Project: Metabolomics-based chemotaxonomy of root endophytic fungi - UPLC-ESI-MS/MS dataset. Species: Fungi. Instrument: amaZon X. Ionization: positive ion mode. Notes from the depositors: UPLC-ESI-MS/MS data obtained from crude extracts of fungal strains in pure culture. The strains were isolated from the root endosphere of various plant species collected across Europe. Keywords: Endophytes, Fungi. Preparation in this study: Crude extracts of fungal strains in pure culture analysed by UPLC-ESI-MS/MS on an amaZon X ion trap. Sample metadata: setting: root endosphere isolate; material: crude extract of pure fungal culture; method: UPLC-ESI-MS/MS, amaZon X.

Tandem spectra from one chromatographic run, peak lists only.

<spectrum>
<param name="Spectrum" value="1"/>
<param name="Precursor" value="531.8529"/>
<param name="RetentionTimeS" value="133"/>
<mz_array>324.0341 326.0271 327.0312 328.0723 333.0447 335.0203 337.0203 338.0434 339.0372 351.0606 377.0165 449.1014 451.1663 467.1926 468.1738 468.7072 469.1769 470.1534</mz_array>
<intensity_array>6 45 3 3 4 4 16 3 3 11 2 14 5 100 23 4 68 14</intensity_array>
</spectrum>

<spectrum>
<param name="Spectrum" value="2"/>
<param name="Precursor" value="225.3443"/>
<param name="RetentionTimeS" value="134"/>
<mz_array>111.9525 136.9402 137.1780 139.0012 163.0893 164.9242 173.1313 174.9274 179.1020 179.9907 181.0575 181.9910 182.9279 187.2405 198.8342 200.8826 205.0343 206.9848</mz_array>
<intensity_array>10 12 9 65 100 12 13 9 11 19 26 8 15 9 14 30 24 26</intensity_array>
</spectrum>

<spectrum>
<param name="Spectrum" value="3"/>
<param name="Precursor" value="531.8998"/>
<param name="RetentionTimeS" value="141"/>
<mz_array>262.9884 318.9813 324.0243 326.0270 327.0235 328.0190 337.0082 337.2564 337.9875 339.0564 351.0642 449.1246 450.1234 451.0777 467.1759 468.1693 469.1651 470.1451</mz_array>
<intensity_array>5 4 4 64 8 6 27 6 5 5 8 18 4 6 100 25 71 13</intensity_array>
</spectrum>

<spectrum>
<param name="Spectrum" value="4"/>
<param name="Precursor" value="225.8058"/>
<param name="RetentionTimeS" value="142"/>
<mz_array>117.0842 122.1469 147.0523 161.2094 163.9360 165.0432 181.0567 182.9745 193.1468 196.0844 200.9187 201.0550 201.9279 206.1399 208.0844 212.0218 212.9905 224.1450</mz_array>
<intensity_array>9 9 7 8 28 100 17 25 22 11 21 8 11 8 17 21 18 14</intensity_array>
</spectrum>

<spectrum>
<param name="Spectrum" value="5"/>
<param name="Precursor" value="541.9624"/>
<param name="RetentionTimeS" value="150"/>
<mz_array>253.9648 297.0096 298.0503 344.0519 354.0726 358.0132 359.0194 370.0216 372.1323 388.0244 400.9449 432.0075 448.0500 450.0513 451.0344 462.0045 480.0169 524.0170</mz_array>
<intensity_array>35 56 20 17 15 100 26 43 17 26 15 27 17 75 22 82 43 50</intensity_array>
</spectrum>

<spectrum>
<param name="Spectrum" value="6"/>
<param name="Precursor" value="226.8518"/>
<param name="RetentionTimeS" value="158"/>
<mz_array>109.1470 114.1470 137.0813 138.9473 140.9632 141.1346 147.1671 148.8346 165.0677 179.0846 181.1467 183.1314 191.9281 199.0276 199.1841 207.0030 209.2048 224.9685</mz_array>
<intensity_array>17 58 87 100 83 29 41 35 28 21 40 23 20 27 15 84 70 11</intensity_array>
</spectrum>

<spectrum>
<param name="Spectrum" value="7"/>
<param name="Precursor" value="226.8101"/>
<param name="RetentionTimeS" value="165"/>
<mz_array>114.9522 137.1168 138.1775 139.1211 141.1242 165.0843 165.8971 167.0219 168.9597 170.9898 183.0530 189.0842 205.8339 207.0833 208.9129 209.1168 210.8031 211.0234</mz_array>
<intensity_array>23 11 10 28 19 11 27 11 13 12 34 20 9 100 15 32 7 29</intensity_array>
</spectrum>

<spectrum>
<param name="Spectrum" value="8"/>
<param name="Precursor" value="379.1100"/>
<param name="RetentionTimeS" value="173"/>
<mz_array>185.1421 252.1730 252.9848 282.2431 283.0219 288.0531 293.1677 306.7104 334.1093 341.0078 343.0737 355.1130 359.1877 360.1026 360.9404 361.2419 361.9503 377.4497</mz_array>
<intensity_array>41 30 74 36 37 34 34 32 44 41 34 40 64 100 54 71 71 49</intensity_array>
</spectrum>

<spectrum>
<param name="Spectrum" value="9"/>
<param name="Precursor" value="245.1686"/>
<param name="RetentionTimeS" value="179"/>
<mz_array>120.0350 133.0925 151.9595 157.1349 167.0534 175.0104 184.0219 197.0108 199.1626 200.0253 201.0889 206.9338 209.1470 211.1156 215.0874 216.1156 217.0056 225.1100</mz_array>
<intensity_array>100 8 8 11 7 10 9 8 30 22 17 19 15 16 78 11 36 35</intensity_array>
</spectrum>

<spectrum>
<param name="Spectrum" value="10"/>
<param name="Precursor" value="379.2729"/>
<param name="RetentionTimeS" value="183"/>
<mz_array>148.9935 157.0959 171.0470 197.0772 221.9594 250.0218 253.0483 281.9101 293.0798 333.1516 334.0639 334.9935 338.3115 346.4281 350.1801 358.6787 361.2118 363.0785</mz_array>
<intensity_array>32 22 24 23 25 30 26 24 41 27 43 27 27 35 24 25 100 32</intensity_array>
</spectrum>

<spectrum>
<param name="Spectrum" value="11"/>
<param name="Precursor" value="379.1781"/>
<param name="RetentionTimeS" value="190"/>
<mz_array>162.0028 195.0667 228.1156 251.1496 253.1092 257.0245 295.0334 318.8915 330.0112 334.0780 341.0461 352.0886 359.1309 361.1547 361.8845 362.2024 364.7741 377.1780</mz_array>
<intensity_array>40 100 51 41 54 39 43 46 50 91 45 55 82 40 83 57 41 62</intensity_array>
</spectrum>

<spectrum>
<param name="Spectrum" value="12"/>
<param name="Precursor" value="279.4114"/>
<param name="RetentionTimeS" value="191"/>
<mz_array>129.8966 139.0928 152.9340 170.0537 173.1470 180.0317 194.1045 208.0590 208.8968 219.0409 237.8677 243.1582 255.9938 259.9981 260.9407 261.1700 262.0329 264.0523</mz_array>
<intensity_array>19 17 18 23 20 52 20 20 19 49 17 27 51 17 100 40 33 63</intensity_array>
</spectrum>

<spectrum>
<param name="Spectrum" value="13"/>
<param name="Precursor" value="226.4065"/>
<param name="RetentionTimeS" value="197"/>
<mz_array>120.8341 151.0818 155.9280 165.0343 166.0871 167.1156 177.0842 179.0762 180.9467 183.0573 184.8968 197.1076 201.8658 206.1783 207.0442 207.9906 208.1911 209.9914</mz_array>
<intensity_array>14 3 4 23 7 10 9 21 7 9 5 11 13 10 100 10 5 7</intensity_array>
</spectrum>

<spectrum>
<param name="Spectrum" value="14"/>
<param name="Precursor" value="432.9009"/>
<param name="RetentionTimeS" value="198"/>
<mz_array>191.0255 203.0051 221.0406 222.0505 225.0154 226.0734 227.0722 228.0779 235.0002 236.0705 249.0301 253.0139 254.7753 367.0681 371.0494 412.9674 414.1098 415.1304</mz_array>
<intensity_array>7 27 76 6 8 11 95 12 100 14 23 23 8 7 7 9 12 15</intensity_array>
</spectrum>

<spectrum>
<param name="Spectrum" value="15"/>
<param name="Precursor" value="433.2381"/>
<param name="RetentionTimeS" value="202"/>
<mz_array>202.9932 221.0173 223.0161 227.0378 228.0002 235.0228 236.0238 249.0410 252.9559 385.1500 394.9618 396.0662 401.2426 413.0514 414.1424 415.0782 415.9806 417.1131</mz_array>
<intensity_array>42 59 9 100 16 88 9 56 37 13 10 8 8 9 12 41 9 13</intensity_array>
</spectrum>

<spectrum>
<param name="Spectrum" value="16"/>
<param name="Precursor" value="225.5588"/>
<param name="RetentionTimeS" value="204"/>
<mz_array>121.0499 137.0115 144.9277 151.1470 154.9908 164.0531 165.0841 168.9596 179.0218 181.9888 188.9907 200.9572 205.0533 205.8969 206.1496 207.0275 209.0218 210.0086</mz_array>
<intensity_array>12 59 13 33 22 65 77 21 26 56 21 60 44 6 13 100 42 75</intensity_array>
</spectrum>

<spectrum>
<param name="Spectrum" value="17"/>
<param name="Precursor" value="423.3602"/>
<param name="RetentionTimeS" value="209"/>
<mz_array>241.0778 260.0512 286.9048 292.9905 304.0962 326.3045 335.1207 351.8969 360.9903 362.2044 379.1400 379.3198 389.6512 389.9621 405.0772 405.8564 406.1819 407.0826</mz_array>
<intensity_array>37 41 42 42 37 99 50 39 94 64 100 55 51 64 81 38 99 75</intensity_array>
</spectrum>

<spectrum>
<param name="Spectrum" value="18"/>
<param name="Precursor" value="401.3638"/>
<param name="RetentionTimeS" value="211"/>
<mz_array>133.0451 134.1146 145.0694 163.0599 177.1142 189.0431 195.0423 207.0986 215.1371 239.1326 251.0953 283.1835 295.1265 313.1378 339.1393 357.0916 383.1776 384.1470</mz_array>
<intensity_array>100 8 53 9 29 39 42 41 11 15 39 8 25 53 18 51 26 13</intensity_array>
</spectrum>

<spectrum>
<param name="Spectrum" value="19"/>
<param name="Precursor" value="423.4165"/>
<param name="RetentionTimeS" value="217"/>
<mz_array>166.0530 171.0843 211.0114 273.0450 310.9280 317.1360 339.2092 361.1359 362.0974 374.0842 379.1595 382.2404 403.1330 404.0418 404.2442 405.0840 406.0945 406.9073</mz_array>
<intensity_array>34 38 52 42 33 35 66 48 41 30 100 44 50 53 31 86 54 61</intensity_array>
</spectrum>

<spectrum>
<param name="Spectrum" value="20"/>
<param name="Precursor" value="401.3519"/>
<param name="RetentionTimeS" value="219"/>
<mz_array>133.0799 145.0550 163.0436 171.0760 177.0381 189.0033 195.1058 207.0720 215.0584 239.0373 251.0735 269.1067 295.0844 313.1373 339.1109 357.1906 358.1635 383.0925</mz_array>
<intensity_array>100 41 13 9 40 27 25 30 13 15 46 10 22 44 10 31 10 19</intensity_array>
</spectrum>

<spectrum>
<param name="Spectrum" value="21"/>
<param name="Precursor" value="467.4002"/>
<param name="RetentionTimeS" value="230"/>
<mz_array>177.9282 207.0844 258.9459 272.1027 404.9299 405.1077 420.8034 423.0065 423.2349 424.1616 430.0528 432.9624 433.1519 434.1496 448.1739 449.3032 450.1482 458.5220</mz_array>
<intensity_array>23 35 33 32 33 74 31 100 28 68 29 38 27 61 92 64 22 24</intensity_array>
</spectrum>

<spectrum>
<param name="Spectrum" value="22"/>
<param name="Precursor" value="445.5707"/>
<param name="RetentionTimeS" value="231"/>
<mz_array>133.0780 145.0244 146.0091 171.0490 177.0930 189.0495 195.0975 207.0428 215.0742 239.0965 251.0636 295.1287 314.1009 339.1259 357.1504 401.1866 402.2322 427.1915</mz_array>
<intensity_array>100 47 13 10 55 31 24 37 49 41 54 56 14 47 88 67 15 12</intensity_array>
</spectrum>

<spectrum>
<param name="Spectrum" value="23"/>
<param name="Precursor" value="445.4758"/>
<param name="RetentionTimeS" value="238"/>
<mz_array>133.0706 145.0614 163.0501 177.0702 188.9823 195.0755 207.0973 215.0312 221.0644 232.9838 239.0879 251.0579 283.0595 295.1314 339.1949 357.1187 401.1794 427.0780</mz_array>
<intensity_array>100 49 16 58 46 19 13 38 12 19 58 46 11 45 18 84 78 18</intensity_array>
</spectrum>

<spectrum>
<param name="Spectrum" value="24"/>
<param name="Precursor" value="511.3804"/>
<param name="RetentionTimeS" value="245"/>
<mz_array>146.8970 243.2142 301.0529 317.1094 332.8657 336.2098 361.0798 379.1382 390.8689 405.0486 423.1407 449.2122 467.1674 467.2761 468.1992 491.8685 492.2202 493.9935</mz_array>
<intensity_array>6 6 8 11 7 8 7 14 8 11 9 21 100 15 13 12 32 7</intensity_array>
</spectrum>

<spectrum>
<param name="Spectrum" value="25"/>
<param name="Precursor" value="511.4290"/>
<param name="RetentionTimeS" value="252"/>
<mz_array>176.9906 273.0572 273.2156 304.0530 317.0143 332.1786 334.9281 361.0843 379.1293 390.0531 405.2067 406.3666 421.1181 423.2699 450.3143 465.8244 467.1489 493.1857</mz_array>
<intensity_array>8 16 10 10 20 11 9 10 10 16 16 13 17 16 18 9 100 72</intensity_array>
</spectrum>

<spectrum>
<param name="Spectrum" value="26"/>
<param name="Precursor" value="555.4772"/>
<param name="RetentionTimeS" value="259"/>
<mz_array>170.9685 243.9908 305.0529 361.2407 373.9285 379.1334 412.9591 449.1355 449.4639 467.0580 481.9594 493.1479 494.2103 511.1779 512.3358 518.0842 536.1775 537.4286</mz_array>
<intensity_array>18 19 9 10 10 39 30 17 11 15 13 19 7 100 27 7 15 13</intensity_array>
</spectrum>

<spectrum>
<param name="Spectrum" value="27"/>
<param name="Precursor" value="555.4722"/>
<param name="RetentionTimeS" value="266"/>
<mz_array>213.2404 314.0219 335.1804 347.1469 361.0686 405.1736 449.1815 450.1279 457.8989 466.8387 467.1727 483.0530 491.9952 494.2968 497.2408 511.1826 512.2218 536.9890</mz_array>
<intensity_array>33 24 30 18 17 38 33 39 66 28 28 20 19 38 23 100 34 69</intensity_array>
</spectrum>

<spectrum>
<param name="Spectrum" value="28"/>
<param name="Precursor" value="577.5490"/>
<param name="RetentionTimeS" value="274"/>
<mz_array>171.0745 177.1068 189.0575 215.0300 221.0038 233.0882 239.1105 251.1203 283.0665 327.1379 339.1429 445.1597 472.0845 489.2269 533.1135 533.3361 534.2557 559.2584</mz_array>
<intensity_array>32 50 34 60 29 29 91 39 36 26 40 50 34 100 28 44 48 31</intensity_array>
</spectrum>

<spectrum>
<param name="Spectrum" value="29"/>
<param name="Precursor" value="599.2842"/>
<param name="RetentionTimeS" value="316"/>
<mz_array>400.9872 403.0303 404.1634 405.1230 467.2008 487.4605 491.9798 493.1797 503.7411 511.1863 512.2739 537.1163 555.1937 562.9796 565.0734 580.1265 581.0315 597.2360</mz_array>
<intensity_array>23 42 20 26 21 21 20 27 28 20 25 47 100 26 21 86 79 23</intensity_array>
</spectrum>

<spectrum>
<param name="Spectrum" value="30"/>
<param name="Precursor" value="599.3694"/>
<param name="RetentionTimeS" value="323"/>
<mz_array>305.0662 361.0130 401.0425 405.1448 411.3657 437.0133 455.5532 467.1432 531.1848 545.0186 553.0861 553.9543 555.2451 564.9722 580.1094 581.0554 581.6508 582.0315</mz_array>
<intensity_array>22 22 23 18 20 34 19 24 26 19 20 23 100 24 49 72 20 21</intensity_array>
</spectrum>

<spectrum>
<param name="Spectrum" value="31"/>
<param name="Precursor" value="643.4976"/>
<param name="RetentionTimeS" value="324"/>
<mz_array>295.0394 329.2720 333.1454 373.1171 447.0862 477.1544 510.1469 511.1493 537.2309 555.2855 558.1453 599.2044 600.1970 624.1163 625.1573 626.1010 627.2217 641.2065</mz_array>
<intensity_array>17 16 100 16 16 20 17 18 26 23 20 95 51 73 48 18 17 23</intensity_array>
</spectrum>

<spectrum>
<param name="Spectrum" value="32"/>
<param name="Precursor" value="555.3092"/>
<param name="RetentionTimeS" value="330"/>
<mz_array>201.1780 258.7454 342.8393 362.0286 363.0830 449.0982 467.2313 476.0970 493.1153 509.9175 511.1974 518.1842 524.1819 536.0793 536.3553 537.0287 538.0551 539.0773</mz_array>
<intensity_array>23 22 21 27 33 21 32 21 38 21 100 27 26 31 36 54 46 30</intensity_array>
</spectrum>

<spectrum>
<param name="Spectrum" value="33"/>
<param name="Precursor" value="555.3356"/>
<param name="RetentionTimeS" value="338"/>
<mz_array>257.0685 317.0754 363.1541 375.0856 426.9805 431.3343 451.1184 465.4594 467.1013 493.1869 494.0614 511.1269 517.9579 520.1426 535.9026 536.2092 537.1438 538.0524</mz_array>
<intensity_array>24 24 24 25 32 32 26 34 32 38 33 85 28 37 31 30 46 100</intensity_array>
</spectrum>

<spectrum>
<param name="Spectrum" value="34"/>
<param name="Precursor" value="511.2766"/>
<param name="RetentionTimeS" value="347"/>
<mz_array>308.9413 311.0002 311.9609 316.9518 396.9849 413.2746 423.1533 449.1387 452.0430 464.0396 466.0739 467.1913 468.1743 477.0094 491.2106 492.0620 493.1329 494.1038</mz_array>
<intensity_array>24 32 32 27 28 25 38 29 23 26 26 28 27 28 40 100 90 56</intensity_array>
</spectrum>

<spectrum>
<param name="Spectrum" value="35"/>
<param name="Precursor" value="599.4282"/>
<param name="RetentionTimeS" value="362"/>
<mz_array>320.0852 369.1444 371.0965 404.0641 405.1036 407.0121 421.2045 493.1797 506.4282 511.1887 537.2338 541.4685 555.1989 556.1116 580.1373 580.9932 582.0632 583.1654</mz_array>
<intensity_array>21 28 31 20 24 22 23 31 19 26 35 19 100 34 65 71 20 36</intensity_array>
</spectrum>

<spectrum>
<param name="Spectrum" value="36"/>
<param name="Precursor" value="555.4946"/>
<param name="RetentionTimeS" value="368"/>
<mz_array>273.2096 363.0997 405.1383 423.9803 449.2023 467.1994 470.2088 492.3988 493.1828 508.9803 511.0878 511.3367 536.0551 537.1807 538.1298 539.3696 545.1837 545.7286</mz_array>
<intensity_array>17 23 20 21 30 50 17 22 20 27 100 23 39 68 35 17 26 49</intensity_array>
</spectrum>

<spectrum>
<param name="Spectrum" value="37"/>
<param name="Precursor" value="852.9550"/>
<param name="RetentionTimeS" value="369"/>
<mz_array>364.2416 380.2577 384.1565 398.2954 399.2751 414.1471 560.4260 561.2925 706.3884 706.6894 707.4105 708.4069</mz_array>
<intensity_array>1 3 1 22 5 1 3 2 100 2 45 10</intensity_array>
</spectrum>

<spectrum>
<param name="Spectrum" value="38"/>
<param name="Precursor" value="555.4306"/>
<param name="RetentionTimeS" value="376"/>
<mz_array>242.9906 361.1059 369.9404 411.9624 449.1657 467.2159 468.0572 469.9766 491.2515 493.0995 496.9894 501.1154 511.2976 512.1403 513.0809 536.1815 537.1670 539.1638</mz_array>
<intensity_array>34 42 24 28 63 36 28 35 28 52 29 32 80 60 31 100 56 70</intensity_array>
</spectrum>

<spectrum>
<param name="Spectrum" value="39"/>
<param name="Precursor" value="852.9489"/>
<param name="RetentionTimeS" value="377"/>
<mz_array>380.2959 398.3304 399.2780 437.2042 439.1541 453.1825 706.4271 707.4055 708.5230 762.4578 763.3578 788.2922 815.2682 816.9982 832.1849 833.0479 835.2626 850.4717</mz_array>
<intensity_array>3 21 3 11 3 6 100 40 10 6 5 5 4 8 4 4 4 8</intensity_array>
</spectrum>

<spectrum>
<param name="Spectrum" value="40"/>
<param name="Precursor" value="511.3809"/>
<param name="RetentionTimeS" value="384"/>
<mz_array>255.0652 339.0370 381.1627 407.1156 423.1808 425.1147 447.1496 450.2002 466.0509 467.1736 474.3879 475.0493 492.9139 493.2453 494.0669 494.8469 495.1112 495.3369</mz_array>
<intensity_array>33 24 32 32 28 22 24 38 39 62 24 26 26 100 57 24 26 26</intensity_array>
</spectrum>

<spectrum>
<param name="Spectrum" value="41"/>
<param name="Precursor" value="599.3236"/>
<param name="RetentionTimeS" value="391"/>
<mz_array>361.4288 367.2100 373.9747 405.2272 438.6632 469.0200 494.2617 511.2356 537.1343 555.2084 556.1981 563.0765 566.0255 580.2094 581.0634 582.3021 590.0153 590.8032</mz_array>
<intensity_array>26 19 29 22 27 28 19 24 43 100 31 29 23 51 48 23 22 24</intensity_array>
</spectrum>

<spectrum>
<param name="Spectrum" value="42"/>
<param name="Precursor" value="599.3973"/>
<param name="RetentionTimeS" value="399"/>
<mz_array>386.1414 403.1142 405.0972 423.1487 449.1246 463.9811 477.1158 519.9594 538.0486 551.4655 555.1904 557.2035 562.2029 563.0432 580.0468 580.2161 581.2554 582.1942</mz_array>
<intensity_array>12 27 41 18 11 11 13 13 12 11 100 11 20 19 18 19 40 20</intensity_array>
</spectrum>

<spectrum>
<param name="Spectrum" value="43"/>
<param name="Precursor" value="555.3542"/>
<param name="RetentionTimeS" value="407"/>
<mz_array>222.0450 235.0976 360.9337 405.1195 449.2039 456.5246 478.1521 493.1358 502.1054 508.9799 509.2660 511.1945 517.9644 519.1934 535.8901 536.1418 537.1663 538.1874</mz_array>
<intensity_array>33 31 29 32 51 25 24 100 30 26 28 64 24 64 34 96 75 40</intensity_array>
</spectrum>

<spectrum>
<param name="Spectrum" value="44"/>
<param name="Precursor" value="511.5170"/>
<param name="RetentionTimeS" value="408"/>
<mz_array>315.0829 319.1185 333.1088 335.1120 351.1357 447.1581 449.2469 451.2635 456.2420 467.1842 468.2355 474.1984 476.0947 491.2119 492.0996 493.1639 494.0194 495.2041</mz_array>
<intensity_array>25 24 32 21 27 19 27 19 22 59 34 23 21 25 100 77 73 32</intensity_array>
</spectrum>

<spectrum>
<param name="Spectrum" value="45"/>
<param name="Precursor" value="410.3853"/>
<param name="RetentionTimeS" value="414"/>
<mz_array>119.1100 128.1273 134.0813 144.1273 156.0086 162.0881 163.1132 190.0270 191.0330 267.1786 283.1327 284.1498 285.1993 288.1818 289.0345 290.1010 379.2144 391.2863</mz_array>
<intensity_array>1 1 8 1 1 32 6 65 8 1 100 18 1 2 22 3 2 2</intensity_array>
</spectrum>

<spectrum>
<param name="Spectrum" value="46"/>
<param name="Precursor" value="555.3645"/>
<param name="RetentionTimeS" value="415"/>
<mz_array>221.9910 235.0164 243.8971 366.0175 439.0464 449.0873 456.0422 469.0731 491.1504 494.3491 511.1742 536.0227 536.4382 536.8738 537.1003 538.1597 539.0847 547.6158</mz_array>
<intensity_array>52 41 33 41 40 52 37 39 32 35 100 74 41 36 54 33 54 32</intensity_array>
</spectrum>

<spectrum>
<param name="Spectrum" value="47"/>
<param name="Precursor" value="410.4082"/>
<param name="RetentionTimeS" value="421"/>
<mz_array>134.1117 144.0775 162.0928 163.0853 190.0293 191.0387 213.0140 283.1430 284.1580 285.1687 288.1441 289.0743 289.9077 290.1047 335.1223 379.2495 391.2050 393.2192</mz_array>
<intensity_array>9 1 32 4 62 4 1 100 23 3 2 18 2 2 1 2 3 4</intensity_array>
</spectrum>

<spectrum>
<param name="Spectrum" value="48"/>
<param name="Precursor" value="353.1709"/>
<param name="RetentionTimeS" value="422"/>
<mz_array>189.0716 199.1550 225.0308 253.0330 259.1790 277.0277 279.0853 281.1402 293.0742 304.9657 306.9902 309.1219 317.1458 325.0886 329.7730 333.2135 334.1552 335.2014</mz_array>
<intensity_array>12 11 12 13 13 19 24 14 19 18 13 12 11 18 15 100 32 56</intensity_array>
</spectrum>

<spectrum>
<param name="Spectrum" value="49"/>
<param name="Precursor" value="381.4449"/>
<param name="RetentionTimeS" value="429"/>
<mz_array>211.0829 229.0325 239.0512 253.0745 255.1552 271.1482 277.1698 279.1495 281.1238 293.1574 299.1177 303.0735 307.1255 321.0976 335.1704 345.1372 363.2035 364.1962</mz_array>
<intensity_array>27 17 18 29 21 15 15 21 80 19 31 24 18 29 22 35 100 31</intensity_array>
</spectrum>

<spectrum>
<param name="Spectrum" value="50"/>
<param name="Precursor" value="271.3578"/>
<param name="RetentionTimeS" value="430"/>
<mz_array>119.0780 121.0213 152.0532 168.9593 171.0645 174.0844 186.1465 194.9912 199.0527 217.2369 235.0560 237.1466 241.0220 243.0533 251.0107 251.2099 252.1681 253.1474</mz_array>
<intensity_array>21 16 49 41 31 21 17 55 17 20 17 18 31 36 100 53 21 33</intensity_array>
</spectrum>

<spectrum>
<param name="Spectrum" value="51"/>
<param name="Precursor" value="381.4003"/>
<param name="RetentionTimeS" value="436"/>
<mz_array>201.1058 239.1561 251.0186 253.1165 255.1155 267.1791 281.1025 295.1271 299.1169 303.1764 321.1160 334.1127 335.1371 345.1400 361.1987 362.1344 363.2003 364.1721</mz_array>
<intensity_array>14 13 16 19 19 18 33 13 13 14 24 19 22 36 19 66 100 29</intensity_array>
</spectrum>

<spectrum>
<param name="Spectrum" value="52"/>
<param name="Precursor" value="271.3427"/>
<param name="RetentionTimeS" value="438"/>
<mz_array>137.0856 150.0844 159.1013 177.1079 180.9280 194.1780 207.0085 209.0570 210.2093 213.0753 217.2027 225.1215 245.1468 247.8661 251.0944 252.1802 253.1093 260.0540</mz_array>
<intensity_array>12 19 13 12 14 9 26 19 19 10 11 16 10 10 100 17 26 17</intensity_array>
</spectrum>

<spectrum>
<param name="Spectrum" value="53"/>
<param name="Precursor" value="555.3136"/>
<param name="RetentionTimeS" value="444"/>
<mz_array>323.0731 341.2270 361.1381 375.1899 389.8349 469.1909 481.3347 492.3473 495.0059 511.2834 521.0656 535.2841 536.1113 536.3770 537.1636 538.1255 539.2904 544.7755</mz_array>
<intensity_array>23 25 49 100 18 26 17 21 23 52 31 22 83 19 95 68 18 33</intensity_array>
</spectrum>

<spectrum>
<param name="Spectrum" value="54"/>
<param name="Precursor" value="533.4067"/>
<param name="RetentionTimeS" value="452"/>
<mz_array>195.0484 221.0632 317.2071 335.1581 336.1366 337.1532 337.3312 338.2179 353.2073 354.2528 403.1248 416.1483 497.2930 513.2355 514.1469 515.2379 516.2322 517.1810</mz_array>
<intensity_array>12 12 28 71 13 49 9 10 46 10 14 17 10 56 15 100 35 26</intensity_array>
</spectrum>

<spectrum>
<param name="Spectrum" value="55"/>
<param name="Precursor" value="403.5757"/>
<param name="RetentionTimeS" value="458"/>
<mz_array>203.1413 213.0893 215.1619 241.0826 257.1552 293.1317 297.1227 307.1493 308.1439 331.1425 349.2204 350.1774 367.2319 368.2361 384.2513 385.2442 386.2283 387.1771</mz_array>
<intensity_array>2 2 2 5 3 3 4 3 2 2 16 7 46 14 3 100 22 2</intensity_array>
</spectrum>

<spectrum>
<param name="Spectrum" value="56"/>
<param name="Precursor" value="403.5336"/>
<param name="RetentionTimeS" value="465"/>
<mz_array>189.2101 213.0789 239.1749 269.1710 279.1186 309.1817 321.2968 331.2050 339.3118 349.2117 350.2172 367.2211 368.2570 383.2407 384.2495 385.2064 386.2157 387.1680</mz_array>
<intensity_array>2 2 2 3 2 2 2 2 2 13 4 97 24 2 6 100 24 2</intensity_array>
</spectrum>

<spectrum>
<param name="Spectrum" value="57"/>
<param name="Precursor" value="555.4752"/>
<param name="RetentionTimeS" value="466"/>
<mz_array>199.1760 230.9469 339.1998 390.3146 405.1451 425.3078 437.1947 467.2622 468.1149 491.2035 498.2046 511.2246 519.1707 536.3057 537.1948 537.8577 538.3130 539.1989</mz_array>
<intensity_array>31 38 30 25 41 29 26 28 34 57 29 55 34 53 100 64 40 48</intensity_array>
</spectrum>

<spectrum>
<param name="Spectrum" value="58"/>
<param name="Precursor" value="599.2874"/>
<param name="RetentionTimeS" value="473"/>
<mz_array>375.2188 382.1889 403.1338 403.3543 405.2511 493.1404 498.1619 511.2438 512.2546 517.9003 528.2767 537.1681 540.1824 555.2296 563.2807 579.1681 581.2172 582.1760</mz_array>
<intensity_array>16 18 80 17 42 23 17 38 20 18 16 23 15 100 16 23 39 21</intensity_array>
</spectrum>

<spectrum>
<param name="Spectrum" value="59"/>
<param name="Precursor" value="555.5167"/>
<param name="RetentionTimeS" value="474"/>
<mz_array>221.1814 379.1513 405.1482 423.2910 467.2274 490.7663 493.1052 494.1718 495.1349 507.4964 511.2563 517.1537 519.2402 522.3972 535.9885 537.1787 538.0891 542.5222</mz_array>
<intensity_array>22 41 38 19 21 20 18 21 24 18 55 18 18 17 21 100 34 21</intensity_array>
</spectrum>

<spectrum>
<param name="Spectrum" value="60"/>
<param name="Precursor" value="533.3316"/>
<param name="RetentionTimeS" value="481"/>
<mz_array>317.2031 335.1776 336.2146 337.2255 401.1436 419.1706 433.1443 483.2872 489.2107 503.2802 512.6515 513.2332 513.5538 514.2184 514.3812 515.2487 516.2830 517.2261</mz_array>
<intensity_array>2 57 14 6 2 2 3 2 2 2 1 4 2 4 2 100 31 6</intensity_array>
</spectrum>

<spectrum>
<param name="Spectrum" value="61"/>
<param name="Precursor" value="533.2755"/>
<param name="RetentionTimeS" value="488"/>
<mz_array>221.1195 239.0978 259.1346 306.0844 317.1072 333.2094 335.1974 336.2238 337.2416 353.2631 513.1986 514.2662 515.2896 516.2660 517.2046 519.2719 523.7727 524.1843</mz_array>
<intensity_array>10 10 11 15 18 9 87 32 30 9 14 37 100 39 27 9 25 13</intensity_array>
</spectrum>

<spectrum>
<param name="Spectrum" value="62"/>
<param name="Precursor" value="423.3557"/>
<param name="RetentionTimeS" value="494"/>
<mz_array>168.8969 222.9217 240.7986 251.0274 251.1730 277.0220 295.1109 323.2098 345.2094 347.1466 351.0202 363.0533 365.0574 369.0489 382.7718 404.2205 404.9903 406.9922</mz_array>
<intensity_array>16 35 15 36 23 23 64 16 16 20 20 24 22 100 15 17 20 34</intensity_array>
</spectrum>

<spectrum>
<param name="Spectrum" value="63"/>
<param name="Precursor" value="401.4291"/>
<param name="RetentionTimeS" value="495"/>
<mz_array>111.0978 129.0452 147.1572 183.0534 201.0870 202.0696 255.2251 293.2135 295.2180 311.1036 312.1078 328.1489 329.0534 330.0947 347.1063 365.1865 383.1222 384.0924</mz_array>
<intensity_array>2 14 4 14 100 15 7 4 2 25 2 2 39 3 3 5 13 2</intensity_array>
</spectrum>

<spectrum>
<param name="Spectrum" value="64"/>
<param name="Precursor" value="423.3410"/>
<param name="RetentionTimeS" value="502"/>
<mz_array>206.0547 239.2405 251.1340 279.1898 285.0641 324.1676 343.1079 350.1292 352.2532 368.2169 380.1577 384.8656 388.0125 404.2401 405.2226 406.1967 407.2898 416.8051</mz_array>
<intensity_array>8 9 15 8 9 15 10 19 11 10 16 9 8 21 30 100 15 11</intensity_array>
</spectrum>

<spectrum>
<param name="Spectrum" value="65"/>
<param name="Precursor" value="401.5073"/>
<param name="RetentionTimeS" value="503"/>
<mz_array>129.0798 147.0370 183.0500 195.1522 201.0443 202.0865 295.1842 311.0479 327.1578 328.7976 329.0814 337.1299 347.1953 365.1749 382.1910 383.2158 384.2422 385.2494</mz_array>
<intensity_array>7 9 10 7 88 8 10 21 7 13 27 17 11 31 26 100 17 14</intensity_array>
</spectrum>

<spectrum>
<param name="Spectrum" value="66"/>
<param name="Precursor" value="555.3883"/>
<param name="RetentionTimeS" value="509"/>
<mz_array>208.9525 259.1363 329.1166 341.1832 385.0528 396.1707 452.9856 469.1601 487.1205 487.4924 510.1139 511.1830 519.0848 519.3510 536.0143 536.4043 537.1792 538.0706</mz_array>
<intensity_array>29 25 21 37 20 19 19 22 23 27 29 100 21 18 30 50 53 18</intensity_array>
</spectrum>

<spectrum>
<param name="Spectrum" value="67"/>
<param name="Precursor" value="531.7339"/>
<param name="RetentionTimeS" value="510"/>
<mz_array>221.1107 317.1389 318.1324 334.1142 335.1782 336.1365 337.1849 395.1143 431.1003 483.3291 485.2201 495.1994 496.2581 497.1309 512.2771 513.1830 514.2400 515.2377</mz_array>
<intensity_array>4 11 3 3 100 17 25 2 3 3 3 3 3 3 5 41 17 15</intensity_array>
</spectrum>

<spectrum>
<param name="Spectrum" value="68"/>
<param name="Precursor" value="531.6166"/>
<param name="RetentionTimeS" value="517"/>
<mz_array>317.1725 319.2627 333.1684 334.1484 335.1693 336.1593 337.1944 417.1107 430.8994 483.2326 485.2780 497.2582 503.2766 511.9402 512.2008 513.2396 514.2315 515.2421</mz_array>
<intensity_array>12 5 10 12 100 14 23 8 7 7 9 5 5 9 19 56 18 23</intensity_array>
</spectrum>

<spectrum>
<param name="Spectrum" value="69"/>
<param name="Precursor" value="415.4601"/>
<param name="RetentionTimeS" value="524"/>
<mz_array>119.0959 120.0578 127.0449 133.0643 151.0385 246.9803 277.0085 279.1176 295.0418 327.1157 363.1160 379.2332 395.2077 396.1269 397.1431 398.1282 405.6553 407.4685</mz_array>
<intensity_array>100 6 7 19 3 7 9 7 28 3 3 7 3 3 29 4 4 5</intensity_array>
</spectrum>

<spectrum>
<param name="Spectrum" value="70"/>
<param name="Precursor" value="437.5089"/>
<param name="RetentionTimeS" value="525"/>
<mz_array>303.0376 303.1617 304.0835 336.1125 337.1266 377.1125 390.9915 392.3500 395.2648 397.8658 401.1140 404.0941 415.1556 418.1808 419.2125 419.7732 420.2026 421.1871</mz_array>
<intensity_array>100 12 14 12 7 9 7 11 8 15 11 10 7 7 34 8 22 17</intensity_array>
</spectrum>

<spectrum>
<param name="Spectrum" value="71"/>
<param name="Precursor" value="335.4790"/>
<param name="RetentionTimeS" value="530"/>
<mz_array>160.9280 166.0854 195.0218 207.1220 220.0530 229.1155 235.0212 235.1896 242.3031 251.1072 266.2094 277.1384 290.0533 294.2113 295.1469 316.2401 317.1695 318.3338</mz_array>
<intensity_array>18 9 15 20 36 16 42 14 18 28 13 11 16 53 11 19 100 10</intensity_array>
</spectrum>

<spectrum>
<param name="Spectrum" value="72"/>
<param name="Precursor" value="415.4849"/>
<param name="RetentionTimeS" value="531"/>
<mz_array>119.0682 120.1434 133.0423 159.1590 277.0356 279.0519 280.1826 295.0438 351.1192 360.0843 365.2796 369.1979 369.9986 372.3339 396.1746 397.2379 398.2435 399.1306</mz_array>
<intensity_array>100 9 11 10 9 9 8 27 26 9 9 16 19 18 15 48 11 11</intensity_array>
</spectrum>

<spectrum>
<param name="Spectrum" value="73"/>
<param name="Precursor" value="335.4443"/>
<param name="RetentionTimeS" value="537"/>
<mz_array>154.1466 175.0217 195.0618 221.0220 235.0445 236.1020 241.0846 251.0392 276.1997 277.2142 294.1357 299.7718 306.1020 315.9008 316.1799 317.1383 318.2340 328.9595</mz_array>
<intensity_array>12 16 14 22 41 14 13 23 19 12 23 10 22 15 20 100 31 23</intensity_array>
</spectrum>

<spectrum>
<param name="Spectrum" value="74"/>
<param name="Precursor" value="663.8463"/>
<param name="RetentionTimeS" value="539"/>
<mz_array>371.0746 407.2464 495.2698 545.2563 551.2651 563.1272 563.3456 564.1835 603.2928 604.5540 607.3611 611.1024 621.1037 629.1290 643.9435 645.2636 646.2568 647.2753</mz_array>
<intensity_array>13 24 16 13 44 16 18 11 11 12 44 13 13 12 17 48 37 100</intensity_array>
</spectrum>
